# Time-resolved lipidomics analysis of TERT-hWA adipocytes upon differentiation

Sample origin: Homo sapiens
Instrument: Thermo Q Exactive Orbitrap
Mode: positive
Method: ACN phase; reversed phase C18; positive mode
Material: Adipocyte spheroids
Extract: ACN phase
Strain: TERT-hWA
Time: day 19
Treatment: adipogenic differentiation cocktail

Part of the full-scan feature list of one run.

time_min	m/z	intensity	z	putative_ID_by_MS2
0.72	310.2225	2.6e5	-
0.77	352.8976	1.4e7	-
0.77	342.8688	1.3e7	-
0.77	410.8564	1.1e7	-
0.77	420.8853	9.6e6	-
0.77	284.9102	9.6e6	-
0.77	261.1310	8.7e6	-
0.77	400.8276	8.6e6	-
0.77	362.9265	8.6e6	-
0.77	274.8814	8.2e6	-
0.77	344.8658	8.2e6	-
0.77	402.8246	8.1e6	-
0.77	332.8400	7.6e6	-
0.77	294.9391	7.5e6	-
0.77	334.8370	7.3e6	-
0.77	392.7958	7.3e6	-
0.77	324.8082	6.9e6	-
0.77	412.8534	6.9e6	-
0.77	478.8440	6.2e6	-
0.77	468.8152	5.7e6	-
0.77	276.8785	5.5e6	-
0.77	470.8122	5.3e6	-
0.77	430.9141	4.8e6	-
0.77	488.8728	4.8e6	-
0.77	305.1571	4.7e6	-
0.77	354.8945	4.3e6	-
0.77	480.8410	4.0e6	-
0.77	546.8314	3.4e6	-
0.77	536.8027	3.3e6	-
0.77	538.7997	3.2e6	-
0.77	422.8820	3.1e6	-
0.77	286.9073	2.8e6	-
0.77	404.8214	2.5e6	-
0.77	349.1834	2.3e6	-
0.77	498.9016	2.3e6	-
0.77	556.8602	2.2e6	-
0.77	548.8286	2.1e6	-
0.77	490.8698	1.6e6	-
0.77	393.2095	1.5e6	-
0.77	437.2361	1.1e6	-
0.77	481.2623	7.1e5	-
0.77	262.2014	6.6e5	-
0.77	284.1842	5.6e5	-
0.77	297.1018	3.7e5	-
0.77	564.3597	3.2e5	-
0.77	457.2777	3.0e5	-
0.77	281.1608	2.9e5	-
0.77	292.2119	2.0e5	-
0.81	318.1525	2.4e6	-
0.81	357.0881	2.0e6	-
0.81	363.1990	2.0e6	-
0.81	275.1466	1.6e6	-
0.81	319.1729	1.5e6	-
0.81	407.2255	1.1e6	-
0.81	300.2019	1.1e6	-
0.81	344.2280	1.0e6	-
0.81	289.1260	9.8e5	-
0.81	388.2544	7.1e5	-
0.81	432.2809	6.5e5	-
0.81	256.1757	6.3e5	-
0.81	301.1412	6.1e5	1
0.81	476.3068	5.6e5	-
0.81	525.2884	4.8e5	-
0.81	353.1167	4.6e5	-
0.81	259.1153	4.4e5	-
0.81	283.1752	4.2e5	-
0.81	520.3334	3.9e5	-
0.81	258.1103	3.9e5	-
0.81	378.9006	3.5e5	-
0.81	335.1254	3.5e5	1
0.81	569.3150	3.5e5	-
0.81	310.9128	3.3e5	-
0.81	267.1449	3.1e5	-
0.86	261.0751	5.3e6	1
0.86	367.1325	5.0e6	1
0.86	273.1674	3.1e6	1
0.86	331.2093	2.2e6	-
0.86	267.1569	2.0e6	-
0.86	358.1222	1.9e6	-
0.86	284.2070	1.5e6	-	C12H30NO6+
0.86	421.2412	1.2e6	-
0.86	309.1269	1.2e6	-
0.86	251.1856	1.0e6	-	C12H27O5+
0.86	389.1144	1.0e6	1
0.86	257.2226	1.0e6	-
0.86	416.2859	8.9e5	-	C18H42NO9+
0.86	451.2518	7.3e5	-
0.86	309.2274	7.1e5	-
0.86	375.2355	5.2e5	-
0.86	283.1518	5.2e5	-
0.86	446.2965	4.5e5	-
0.86	259.1518	4.0e5	-
0.86	317.1936	4.0e5	-
0.86	346.1837	3.7e5	-
0.86	257.1361	3.6e5	-
0.86	286.1267	3.5e5	-
0.86	329.1934	3.4e5	-
0.86	372.2595	3.3e5	-
0.86	359.2041	2.9e5	-
0.86	342.2489	2.9e5	-
